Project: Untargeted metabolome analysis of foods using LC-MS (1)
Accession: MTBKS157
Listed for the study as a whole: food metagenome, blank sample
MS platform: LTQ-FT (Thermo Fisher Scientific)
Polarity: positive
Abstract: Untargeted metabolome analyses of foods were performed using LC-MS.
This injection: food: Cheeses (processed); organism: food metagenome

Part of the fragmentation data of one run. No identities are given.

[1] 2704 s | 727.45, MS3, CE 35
709.063 [8] 707.449 [100] 688.575 [4] 687.255 [95] 680.892 [25] 650.681 [37] 646.998 [17] 646.244 [18] 641.368 [30] 613.474 [15]
583.338 [25] 550.005 [57] 542.379 [16] 524.084 [8] 477.312 [3] 472.334 [6] 471.242 [6] 245.055 [15] 227.208 [6] 193.025 [3]

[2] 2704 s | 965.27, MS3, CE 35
955.723 [44] 953.415 [49] 950.034 [10] 945.722 [31] 936.328 [74] 926.866 [40] 922.052 [100] 918.298 [16] 916.087 [82] 889.459 [53]
860.064 [20] 745.930 [9] 719.434 [25] 702.592 [18] 666.546 [25] 646.925 [30] 587.214 [4] 519.328 [4] 364.434 [23]

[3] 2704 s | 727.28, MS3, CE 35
542.145 [100] 248.184 [50]

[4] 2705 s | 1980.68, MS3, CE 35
1977.206 [8] 1972.284 [7] 1964.185 [5] 1961.168 [16] 1959.243 [12] 1955.554 [35] 1954.771 [6] 1944.561 [5] 1943.696 [5] 1940.038 [100]
1938.854 [15] 1933.942 [6] 1927.979 [6] 1923.155 [8] 1921.856 [5] 1918.966 [11] 1918.026 [14] 1882.449 [5] 1875.228 [5] 1860.875 [8]
1840.927 [7] 1815.907 [8]

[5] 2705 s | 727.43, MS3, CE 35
712.938 [10] 708.515 [23] 707.855 [28] 687.383 [7] 680.337 [23] 652.604 [4] 650.596 [100] 641.813 [15] 638.505 [12] 633.252 [18]
620.823 [36] 583.225 [22] 542.382 [25] 498.437 [6] 471.072 [27] 349.349 [8] 326.301 [39] 316.125 [6] 244.248 [7] 227.000 [8]
225.574 [4] 219.296 [6]

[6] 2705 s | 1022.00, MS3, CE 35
1010.306 [92] 1007.037 [19] 1004.025 [18] 1001.372 [21] 994.659 [14] 992.676 [69] 989.616 [30] 988.906 [34] 986.930 [13] 982.741 [13]
971.391 [14] 970.104 [100] 965.371 [26] 959.147 [12] 956.031 [19] 921.864 [15] 857.734 [29] 800.735 [15] 785.972 [13] 701.313 [15]
590.455 [15] 547.317 [17]

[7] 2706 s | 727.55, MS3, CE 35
708.545 [55] 707.498 [100] 687.356 [93] 683.429 [83] 658.817 [46] 653.440 [41] 650.951 [52] 647.130 [31] 645.040 [10] 641.500 [22]
620.657 [16] 613.686 [87] 583.206 [59] 570.392 [50] 542.418 [34] 474.708 [9] 471.216 [41] 468.974 [41] 453.109 [7] 443.413 [20]
326.319 [45] 226.880 [40]

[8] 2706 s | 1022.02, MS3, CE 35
1012.664 [29] 1010.688 [100] 1006.740 [47] 1004.771 [26] 1002.784 [18] 1001.608 [40] 993.728 [17] 991.900 [43] 986.839 [21] 983.033 [36]
973.888 [37] 972.125 [48] 970.784 [25] 965.867 [29] 959.867 [17] 958.774 [18] 939.851 [21] 924.803 [23] 909.001 [17] 903.162 [23]
853.700 [17] 823.705 [29]

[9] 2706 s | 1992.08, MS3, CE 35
1988.730 [58] 1987.148 [16] 1983.858 [13] 1981.695 [30] 1970.245 [13] 1963.835 [26] 1960.865 [16] 1959.850 [18] 1955.363 [100] 1943.241 [72]
1941.910 [21] 1939.321 [40] 1937.973 [49] 1935.390 [21] 1934.432 [14] 1933.740 [89] 1921.666 [28] 1909.220 [57] 1907.469 [16] 1889.131 [84]
1868.428 [61] 1859.260 [23]

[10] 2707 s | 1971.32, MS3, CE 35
1969.441 [32] 1967.855 [40] 1966.321 [14] 1964.700 [25] 1955.267 [20] 1953.830 [17] 1946.387 [94] 1945.107 [66] 1944.309 [65] 1942.719 [92]
1941.264 [100] 1939.980 [54] 1931.375 [15] 1927.109 [21] 1926.015 [48] 1925.035 [17] 1915.834 [52] 1913.396 [37] 1902.384 [40] 1898.959 [20]
1853.225 [17] 1830.034 [22]

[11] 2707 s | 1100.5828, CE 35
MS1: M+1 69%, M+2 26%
1083.570 [68] 1082.824 [13] 1001.511 [3] 968.549 [5] 871.443 [71] 843.584 [4] 838.504 [99] 821.528 [11] 820.666 [2] 627.416 [5]
609.404 [13] 594.451 [100] 577.437 [13] 576.587 [2] 365.327 [7] 337.264 [3]

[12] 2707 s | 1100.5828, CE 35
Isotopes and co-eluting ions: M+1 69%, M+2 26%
1084.513 [38] 1083.616 [65] 1082.918 [16] 1002.582 [3] 1001.476 [2] 968.484 [5] 872.450 [33] 871.495 [63] 843.554 [4] 839.489 [40]
838.470 [96] 822.485 [4] 821.430 [15] 627.262 [5] 610.470 [5] 609.399 [11] 595.487 [27] 594.366 [100] 578.461 [4] 577.397 [13]
365.167 [13] 337.236 [4]

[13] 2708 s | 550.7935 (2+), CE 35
871.462 [88] 838.487 [22] 741.566 [4] 661.397 [2] 609.472 [7] 604.328 [19] 594.359 [100] 507.187 [65] 497.271 [12] 479.160 [10]
440.372 [3] 419.788 [7] 360.135 [3] 263.078 [4] 245.101 [4] 230.136 [17]

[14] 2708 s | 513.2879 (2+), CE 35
827.541 [29] 781.463 [100] 653.426 [36] 583.449 [11] 540.502 [5] 486.197 [4] 414.262 [26] 405.173 [2] 373.256 [16] 355.244 [2]
245.098 [25] 198.896 [3]

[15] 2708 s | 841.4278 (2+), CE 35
1467.903 [4] 1422.720 [26] 1293.636 [34] 1180.606 [80] 1017.573 [13] 960.526 [47] 823.639 [6] 775.877 [39] 767.057 [6] 734.457 [100]
726.114 [3] 722.391 [18] 712.022 [5] 704.373 [5] 684.480 [3] 668.959 [14] 665.486 [6] 591.166 [3] 502.230 [15] 389.312 [4]
371.223 [5] 260.192 [5]

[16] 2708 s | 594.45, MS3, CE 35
577.317 [80] 480.624 [2] 462.408 [10] 440.221 [8] 365.232 [100] 337.145 [53] 252.042 [4] 240.164 [2] 230.141 [7] 183.057 [6]

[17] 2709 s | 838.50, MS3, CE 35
821.592 [18] 820.946 [12] 609.321 [29] 594.390 [100] 581.427 [2] 577.346 [12] 462.409 [3] 365.271 [15] 337.182 [5]

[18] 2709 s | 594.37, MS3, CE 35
577.339 [89] 549.701 [2] 480.096 [3] 462.395 [12] 440.274 [6] 423.447 [2] 365.167 [100] 337.258 [56] 268.191 [2] 251.998 [7]
250.165 [2] 230.134 [8] 183.212 [3]

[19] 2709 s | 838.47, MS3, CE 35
821.455 [23] 820.601 [3] 741.453 [2] 706.487 [3] 609.395 [21] 594.338 [100] 581.503 [4] 577.313 [15] 365.136 [11] 337.139 [5]

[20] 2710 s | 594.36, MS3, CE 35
577.305 [88] 480.245 [5] 462.455 [8] 440.316 [8] 423.328 [3] 365.289 [100] 337.245 [50] 252.022 [4] 230.124 [8] 183.236 [3]

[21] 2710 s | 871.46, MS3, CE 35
853.503 [21] 843.547 [100] 826.546 [9] 825.881 [6] 774.519 [5] 729.463 [8] 724.495 [5] 717.447 [18] 708.326 [13] 627.425 [83]
611.499 [7] 609.333 [35] 599.602 [8] 528.225 [7] 513.383 [5] 507.264 [5] 481.566 [5] 464.268 [11] 399.242 [6] 382.345 [4]
365.182 [17] 336.997 [6]

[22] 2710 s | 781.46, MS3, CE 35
764.512 [61] 763.650 [16] 753.566 [62] 736.703 [9] 735.392 [3] 682.508 [100] 670.360 [3] 665.121 [6] 654.516 [7] 651.491 [17]
650.808 [8] 623.307 [5] 597.352 [4] 583.476 [35] 565.486 [3] 555.448 [5] 554.386 [4] 455.304 [23] 441.066 [3] 427.407 [5]
342.127 [6] 314.286 [3]

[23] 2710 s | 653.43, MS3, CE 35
635.642 [2] 625.529 [67] 608.039 [3] 566.441 [2] 556.314 [5] 554.429 [100] 536.364 [2] 457.224 [2] 455.272 [40] 437.366 [5]
429.450 [2] 427.329 [10] 359.329 [3] 358.215 [3] 342.206 [4]

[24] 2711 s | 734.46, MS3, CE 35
726.230 [6] 725.578 [18] 722.458 [9] 716.752 [15] 711.887 [7] 708.202 [5] 685.893 [4] 669.984 [4] 668.931 [100] 660.012 [21]
655.117 [5] 633.434 [27] 613.434 [11] 605.073 [14] 591.324 [5] 550.515 [4] 502.395 [9] 483.934 [6] 470.358 [4] 371.302 [12]
260.208 [6] 243.215 [6]

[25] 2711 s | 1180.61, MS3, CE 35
1163.567 [14] 1162.693 [11] 1152.677 [100] 1135.751 [5] 1093.863 [3] 1093.086 [4] 1081.468 [11] 1065.609 [47] 1064.745 [7] 1037.711 [7]
1017.379 [10] 999.555 [2] 966.731 [7] 954.693 [3] 949.443 [3] 932.615 [2] 919.622 [6] 864.480 [2] 684.410 [4] 653.542 [6]
616.612 [3]

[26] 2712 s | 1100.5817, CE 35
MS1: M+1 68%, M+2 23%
1083.648 [55] 1082.961 [23] 1001.555 [4] 968.644 [6] 871.511 [70] 843.495 [5] 838.466 [100] 821.331 [13] 741.481 [3] 661.337 [3]
627.458 [4] 609.499 [10] 594.387 [98] 577.337 [12] 365.198 [9] 337.189 [4]

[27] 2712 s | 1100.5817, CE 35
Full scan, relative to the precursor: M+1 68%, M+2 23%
1084.542 [39] 1083.598 [61] 1082.992 [22] 1001.594 [3] 968.488 [3] 872.522 [32] 871.434 [65] 843.456 [3] 839.486 [41] 838.452 [100]
822.575 [5] 821.518 [10] 741.406 [3] 627.356 [4] 610.348 [4] 609.364 [11] 595.469 [23] 594.378 [100] 578.384 [4] 577.382 [15]
365.167 [10] 337.230 [4]

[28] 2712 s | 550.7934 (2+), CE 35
871.445 [87] 838.456 [17] 741.531 [2] 661.463 [2] 609.431 [6] 604.319 [16] 594.382 [100] 507.221 [69] 497.251 [9] 479.358 [9]
419.800 [9] 360.114 [2] 263.074 [4] 244.998 [5] 230.084 [17]

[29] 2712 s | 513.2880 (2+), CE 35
827.425 [30] 781.464 [100] 653.526 [44] 583.398 [11] 540.273 [4] 486.283 [2] 415.001 [2] 414.260 [25] 373.235 [17] 355.340 [4]
245.217 [26] 199.079 [3]

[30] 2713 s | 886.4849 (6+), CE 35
1999.309 [41] 1994.450 [12] 1990.616 [7] 1989.716 [19] 1986.400 [16] 1984.030 [20] 1980.183 [100] 1975.915 [16] 1971.980 [25] 1969.535 [13]
1967.290 [9] 1960.229 [18] 1954.761 [9] 1953.056 [11] 1950.950 [7] 1949.476 [10] 1939.166 [12] 1935.701 [7] 1933.258 [6] 1930.974 [13]
1836.333 [6] 803.883 [9]

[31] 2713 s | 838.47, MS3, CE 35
821.460 [17] 820.452 [3] 741.436 [3] 609.363 [25] 594.377 [100] 581.426 [4] 577.402 [13] 365.180 [8] 337.325 [7]

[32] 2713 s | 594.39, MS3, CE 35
577.413 [100] 497.345 [5] 480.339 [4] 462.255 [9] 440.418 [9] 365.793 [2] 365.179 [98] 337.211 [65] 252.167 [8] 230.118 [12]
183.062 [4]

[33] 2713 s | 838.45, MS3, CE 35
821.450 [24] 820.503 [4] 741.407 [3] 706.599 [3] 609.514 [24] 594.475 [100] 591.448 [3] 581.384 [2] 577.448 [10] 365.259 [8]
337.296 [7]

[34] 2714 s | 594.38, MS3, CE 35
578.527 [2] 577.374 [75] 462.414 [10] 440.239 [8] 434.323 [2] 365.232 [100] 337.139 [56] 252.127 [6] 230.152 [7] 182.969 [4]

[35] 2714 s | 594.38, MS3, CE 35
577.479 [80] 576.723 [5] 462.387 [12] 440.365 [10] 365.188 [100] 337.318 [70] 252.171 [3] 240.049 [3] 230.156 [11] 183.152 [6]

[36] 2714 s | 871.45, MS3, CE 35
853.550 [35] 843.556 [95] 774.590 [4] 772.390 [9] 758.647 [7] 729.491 [10] 724.436 [5] 717.488 [10] 708.552 [24] 627.445 [100]
626.839 [6] 609.426 [39] 599.607 [11] 581.202 [5] 562.418 [6] 534.505 [4] 507.107 [4] 464.332 [32] 436.207 [4] 382.203 [6]
365.286 [9] 337.289 [5]

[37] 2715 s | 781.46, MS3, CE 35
764.589 [53] 763.539 [13] 753.532 [56] 736.464 [13] 684.465 [9] 682.502 [100] 668.711 [7] 665.315 [5] 651.362 [14] 650.441 [5]
623.390 [7] 583.523 [33] 566.255 [6] 554.428 [5] 526.383 [4] 472.282 [7] 455.377 [16] 427.270 [5] 425.081 [2] 409.982 [2]
342.214 [14] 314.293 [5]

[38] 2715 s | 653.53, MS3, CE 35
635.307 [4] 625.430 [60] 584.243 [3] 580.591 [3] 564.675 [4] 556.554 [6] 554.372 [100] 526.444 [5] 469.301 [3] 455.398 [25]
427.443 [3] 342.310 [5] 261.104 [2] 244.868 [3]

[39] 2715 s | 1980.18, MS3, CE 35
1978.661 [17] 1976.972 [8] 1974.986 [8] 1972.675 [11] 1968.830 [61] 1966.866 [19] 1963.041 [7] 1962.297 [11] 1955.879 [19] 1955.102 [11]
1950.372 [70] 1948.268 [9] 1946.245 [100] 1944.642 [7] 1939.535 [9] 1932.890 [59] 1926.257 [16] 1919.231 [7] 1910.987 [9] 1906.991 [11]
1879.265 [45] 1868.359 [21]

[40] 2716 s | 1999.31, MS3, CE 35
1994.480 [5] 1993.206 [8] 1992.071 [4] 1989.948 [2] 1989.284 [59] 1987.081 [4] 1984.739 [4] 1979.156 [4] 1977.842 [100] 1976.042 [80]
1971.328 [9] 1962.719 [5] 1951.591 [2] 1948.987 [6] 1932.489 [3] 1920.861 [6] 1908.094 [4] 1895.769 [2] 1867.172 [7] 1864.449 [7]

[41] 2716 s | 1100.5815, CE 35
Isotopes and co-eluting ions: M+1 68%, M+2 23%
1083.625 [60] 1082.975 [22] 1001.620 [5] 968.517 [6] 871.444 [76] 843.605 [4] 838.466 [94] 821.481 [11] 820.449 [2] 741.572 [3]
627.480 [5] 609.384 [12] 594.464 [100] 577.485 [12] 576.692 [3] 365.228 [8] 337.283 [6]

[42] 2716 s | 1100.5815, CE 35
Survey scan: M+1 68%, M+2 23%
1084.520 [49] 1083.539 [60] 1082.588 [7] 969.498 [3] 968.574 [5] 872.480 [41] 871.433 [62] 844.564 [3] 843.404 [5] 839.559 [46]
838.451 [94] 822.491 [7] 821.488 [8] 627.431 [4] 610.389 [5] 609.432 [11] 595.424 [34] 594.369 [100] 578.516 [4] 577.373 [14]
365.173 [9] 337.248 [4]

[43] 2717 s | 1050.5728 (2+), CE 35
1989.523 [5] 1961.865 [8] 1948.814 [6] 1819.678 [5] 1775.971 [77] 1774.907 [100] 1757.993 [4] 1512.785 [6] 1323.663 [15] 1322.721 [34]
936.638 [11] 919.757 [28] 888.247 [30] 879.410 [8] 874.005 [4] 871.329 [4] 797.580 [8] 779.450 [4] 778.414 [17] 756.956 [4]
453.240 [4] 326.212 [13]

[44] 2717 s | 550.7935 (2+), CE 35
871.429 [83] 838.449 [19] 741.421 [2] 661.369 [2] 609.436 [5] 604.402 [17] 594.358 [100] 507.251 [67] 497.346 [11] 484.816 [3]
479.335 [8] 419.791 [8] 360.033 [3] 263.044 [4] 244.995 [5] 230.057 [17]

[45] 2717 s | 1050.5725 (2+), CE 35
1999.401 [3] 1991.241 [3] 1980.910 [4] 1968.630 [3] 1961.290 [3] 1877.075 [3] 1858.142 [4] 1774.881 [100] 1757.834 [6] 1661.867 [3]
1593.812 [4] 1512.812 [7] 1322.779 [30] 936.545 [10] 919.492 [14] 888.041 [20] 879.304 [4] 873.995 [3] 797.495 [3] 778.510 [12]
756.973 [3] 326.275 [9]

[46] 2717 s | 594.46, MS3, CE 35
577.371 [85] 497.284 [3] 462.423 [12] 440.300 [10] 365.256 [100] 337.316 [57] 252.036 [4] 240.259 [3] 230.146 [8] 183.179 [3]

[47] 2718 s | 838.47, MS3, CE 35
821.375 [20] 741.556 [2] 706.562 [3] 609.414 [25] 594.386 [100] 581.445 [3] 577.339 [12] 365.295 [13] 337.234 [5]

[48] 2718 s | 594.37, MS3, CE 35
577.407 [90] 480.468 [3] 462.346 [18] 440.045 [3] 366.528 [3] 365.249 [100] 337.317 [66] 252.066 [5] 230.250 [3] 183.276 [6]

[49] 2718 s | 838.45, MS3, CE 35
821.500 [19] 820.767 [5] 741.403 [2] 609.454 [24] 594.376 [100] 591.557 [3] 577.394 [13] 365.293 [14] 337.071 [6]

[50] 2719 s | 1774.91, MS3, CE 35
1758.037 [83] 1757.064 [90] 1746.956 [100] 1739.747 [31] 1711.792 [11] 1675.964 [18] 1644.085 [12] 1625.887 [16] 1611.843 [23] 1602.450 [11]
1547.772 [17] 1530.865 [28] 1522.046 [25] 1460.969 [10] 1436.070 [14] 1209.600 [11] 1155.819 [21] 1138.339 [16] 1060.789 [13] 770.809 [16]
706.912 [14] 616.289 [19]

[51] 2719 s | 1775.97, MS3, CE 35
1758.859 [60] 1757.821 [100] 1756.986 [40] 1748.006 [12] 1747.081 [39] 1746.328 [7] 1745.094 [7] 1741.887 [7] 1740.041 [9] 1730.046 [8]
1729.402 [10] 1728.552 [10] 1714.093 [7] 1675.899 [10] 1661.905 [11] 1646.070 [7] 1530.853 [11] 1512.872 [15] 1461.031 [7] 1322.843 [11]
1268.682 [8] 1060.779 [9]

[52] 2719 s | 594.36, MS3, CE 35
577.361 [74] 559.454 [3] 480.444 [3] 462.362 [14] 440.328 [8] 365.180 [100] 337.208 [61] 251.959 [5] 230.088 [10] 183.047 [2]

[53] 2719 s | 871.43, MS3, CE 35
853.564 [32] 843.455 [99] 826.409 [14] 772.520 [6] 756.526 [5] 729.400 [21] 717.526 [10] 708.495 [13] 689.356 [5] 680.612 [6]
627.444 [100] 611.537 [6] 609.503 [34] 608.661 [6] 599.504 [13] 582.399 [10] 581.520 [10] 484.346 [6] 464.436 [30] 382.131 [7]
365.235 [20] 337.298 [8]

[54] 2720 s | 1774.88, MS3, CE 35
1758.008 [100] 1756.977 [62] 1747.008 [42] 1741.030 [9] 1739.970 [24] 1701.504 [7] 1661.815 [19] 1641.930 [10] 1611.922 [7] 1574.917 [11]
1530.865 [15] 1512.627 [9] 1460.932 [11] 1383.576 [7] 1322.790 [21] 1269.200 [22] 1223.730 [8] 1043.562 [8] 1022.801 [13] 860.782 [10]
719.703 [11] 677.424 [7]

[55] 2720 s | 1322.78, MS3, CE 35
1305.621 [100] 1304.676 [90] 1294.831 [86] 1287.536 [15] 1277.658 [29] 1276.728 [19] 1223.959 [10] 1188.034 [10] 1159.720 [28] 1078.738 [44]
1062.601 [19] 1061.733 [15] 958.091 [15] 915.598 [48] 860.526 [10] 816.542 [22] 786.510 [10] 714.536 [10] 616.507 [10] 562.651 [10]
559.600 [13] 464.457 [11]

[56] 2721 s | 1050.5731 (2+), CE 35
1999.524 [9] 1986.027 [8] 1983.862 [5] 1982.058 [7] 1980.993 [10] 1947.007 [6] 1927.583 [9] 1885.053 [5] 1829.879 [8] 1775.945 [54]
1774.963 [100] 1774.306 [5] 1757.760 [5] 1323.686 [15] 1322.737 [29] 936.716 [11] 919.752 [24] 888.235 [27] 879.546 [12] 797.466 [6]
778.401 [17] 326.304 [13]

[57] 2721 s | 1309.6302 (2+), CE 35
1995.908 [15] 1995.006 [26] 1994.073 [17] 1974.198 [21] 1966.915 [58] 1955.688 [18] 1941.786 [61] 1934.834 [22] 1912.174 [16] 1902.009 [49]
1900.942 [100] 1690.949 [15] 1689.906 [26] 1479.668 [30] 1291.979 [15] 1207.790 [28] 1198.889 [22] 1139.633 [19] 1102.698 [32] 1007.721 [20]
718.377 [17] 415.215 [15]

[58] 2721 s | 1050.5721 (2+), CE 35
1998.760 [6] 1997.291 [3] 1990.010 [3] 1962.715 [8] 1947.633 [3] 1774.932 [100] 1757.999 [5] 1593.975 [2] 1512.869 [4] 1322.697 [27]
936.539 [6] 927.944 [2] 919.520 [14] 888.005 [15] 879.312 [5] 797.643 [5] 778.478 [10] 326.198 [9]

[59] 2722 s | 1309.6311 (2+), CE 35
1991.971 [63] 1982.005 [52] 1979.648 [27] 1976.594 [18] 1956.345 [40] 1925.720 [22] 1902.986 [19] 1901.967 [100] 1900.967 [31] 1690.882 [21]
1689.829 [21] 1486.711 [12] 1480.625 [20] 1479.643 [18] 1208.893 [14] 1208.060 [20] 1199.257 [16] 1140.677 [12] 1139.670 [12] 1103.312 [23]
1094.332 [19] 718.327 [14]

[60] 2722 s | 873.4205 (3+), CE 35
1997.330 [67] 1996.428 [6] 1989.107 [27] 1986.187 [17] 1984.880 [6] 1984.098 [33] 1982.143 [8] 1981.419 [45] 1976.310 [8] 1972.803 [8]
1967.875 [29] 1965.880 [8] 1961.812 [6] 1951.604 [5] 1941.339 [6] 1940.488 [19] 1937.485 [9] 1920.519 [5] 1894.562 [6] 1890.498 [19]
1879.745 [100] 856.154 [6]

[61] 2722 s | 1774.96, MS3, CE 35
1758.041 [100] 1756.959 [35] 1746.934 [56] 1744.775 [8] 1740.969 [11] 1739.845 [17] 1730.680 [14] 1729.554 [30] 1694.697 [6] 1675.795 [5]
1530.910 [22] 1460.963 [8] 1442.662 [7] 1322.797 [15] 1234.158 [9] 1002.623 [6] 986.730 [8] 913.548 [6] 909.386 [5] 899.331 [5]
656.340 [6] 502.383 [7]

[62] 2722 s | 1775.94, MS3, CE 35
1758.956 [31] 1757.974 [100] 1757.013 [40] 1747.994 [16] 1746.900 [39] 1741.414 [12] 1740.010 [11] 1730.627 [16] 1729.841 [5] 1729.079 [7]
1722.189 [7] 1675.931 [7] 1661.855 [17] 1660.425 [6] 1631.953 [8] 1530.971 [10] 1514.037 [5] 1512.934 [12] 1367.814 [10] 1223.630 [6]
1060.770 [11] 1025.775 [9]

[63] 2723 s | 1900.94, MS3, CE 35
1898.345 [3] 1893.487 [8] 1891.390 [3] 1882.934 [100] 1878.722 [4] 1877.707 [8] 1866.860 [3] 1857.285 [23] 1850.447 [5] 1846.070 [3]
1817.100 [9] 1813.860 [6] 1807.633 [5] 1805.956 [4] 1804.477 [9] 1802.207 [4] 1791.052 [2] 1767.807 [2] 1712.236 [4] 1275.842 [3]
